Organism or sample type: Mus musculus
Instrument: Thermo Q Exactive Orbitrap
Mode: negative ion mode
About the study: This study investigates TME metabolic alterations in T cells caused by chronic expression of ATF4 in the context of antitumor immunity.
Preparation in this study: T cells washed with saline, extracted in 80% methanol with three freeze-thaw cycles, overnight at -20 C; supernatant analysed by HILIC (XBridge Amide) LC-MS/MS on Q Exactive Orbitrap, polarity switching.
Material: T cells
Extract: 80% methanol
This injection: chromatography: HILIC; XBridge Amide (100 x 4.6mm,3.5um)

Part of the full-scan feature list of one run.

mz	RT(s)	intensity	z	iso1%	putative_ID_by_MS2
89.025	95	5.0e7	-	-
65.014	95	2.2e6	1	3
69.009	95	4.5e5	-	-
114.056	97	9.7e5	1	6	C5H8NO2-
83.025	97	6.2e5	-	-
130.082	97	4.9e5	-	-
130.087	98	6.2e7	1	6	C6H12NO2-
116.072	98	1.9e7	1	5	C5H10NO2-
121.029	98	2.8e6	1	7
111.020	98	1.7e6	-	-
142.051	98	8.9e5	1	6
103.015	98	7.1e5	-	-
123.045	98	6.8e5	1	8
165.075	98	6.3e5	1	4
124.040	98	6.2e5	-	-
156.067	98	5.1e5	-	-
136.040	98	4.8e5	1	7	C7H6NO2-
88.041	100	1.3e6	-	-
75.009	100	1.2e6	-	-
74.025	100	9.0e5	-	-
134.047	100	7.3e5	-	-	C5H4N5-
312.823	100	6.2e5	-	-
132.057	100	4.5e5	-	-
106.041	102	5.0e6	-	-
109.041	102	7.6e5	-	-
85.005	102	7.3e5	-	-
124.052	102	5.1e5	-	-
61.018	104	8.4e5	-	-
102.020	105	6.4e5	-	-	C3H4NO3-
88.041	109	1.3e6	-	-
125.036	109	6.6e5	-	-
89.025	112	3.4e7	-	-
60.017	116	2.0e6	-	-
116.072	117	1.5e7	-	-
119.035	121	6.1e6	-	-
141.017	140	4.0e6	-	-
119.035	146	6.3e6	-	-
141.017	148	4.6e6	-	-
89.025	150	2.6e7	1	4
75.009	150	7.7e5	-	-
116.072	152	1.4e7	-	-
433.141	155	9.4e5	1	22
75.009	157	7.3e5	-	-
116.072	158	1.4e7	1	0	C5H10NO2-
473.282	160	5.3e6	1	30
98.949	163	4.9e5	-	-
339.200	165	2.3e6	1	18
265.148	165	1.6e6	1	13
75.009	165	7.4e5	-	-
89.025	167	2.5e7	1	3
325.184	167	6.4e6	1	17
311.169	169	6.7e6	1	18
249.149	169	1.3e6	1	15
281.059	169	7.5e5	2	33
297.153	170	2.6e6	1	15
695.316	174	2.3e6	1	38
250.145	174	4.9e5	1	14
61.018	175	1.0e6	-	-
183.005	175	4.8e5	-	-
239.060	177	5.0e5	-	-
165.041	179	7.6e5	-	-
388.156	180	1.8e6	1	25
242.176	180	4.7e5	-	-
508.281	180	4.4e5	-	-
390.240	182	5.7e5	1	21
434.266	184	6.9e7	1	25
374.245	184	2.1e7	1	21
417.251	184	2.7e6	1	25
60.017	184	2.5e6	-	-
809.523	184	2.1e6	1	43
420.251	184	1.1e6	-	-
464.276	184	8.5e5	1	32
749.503	184	5.0e5	1	49
311.296	184	5.0e5	1	20
259.109	184	4.4e5	-	-
283.264	185	3.4e7	1	18
281.249	185	7.8e6	1	18
410.222	185	2.8e6	1	24
658.519	185	1.4e6	1	49
343.286	185	1.0e6	1	23
239.129	185	9.2e5	-	-
747.521	185	8.1e5	1	33
211.134	185	7.9e5	-	-
785.479	185	5.9e5	1	44
112.985	185	5.5e5	-	-
630.488	187	2.6e6	1	38
269.249	187	2.0e6	1	15
279.233	187	1.5e6	1	19
267.233	187	1.3e6	1	20
148.044	187	1.1e6	-	-
232.044	187	1.0e6	1	19
539.504	187	8.1e5	-	-
239.060	187	6.9e5	-	-
255.233	189	7.7e7	1	17
253.217	189	1.1e7	1	15
315.254	189	2.3e6	1	17
473.218	189	1.4e6	1	27
511.473	189	1.2e6	-	-
353.210	189	8.2e5	-	-
298.239	189	4.8e5	-	-
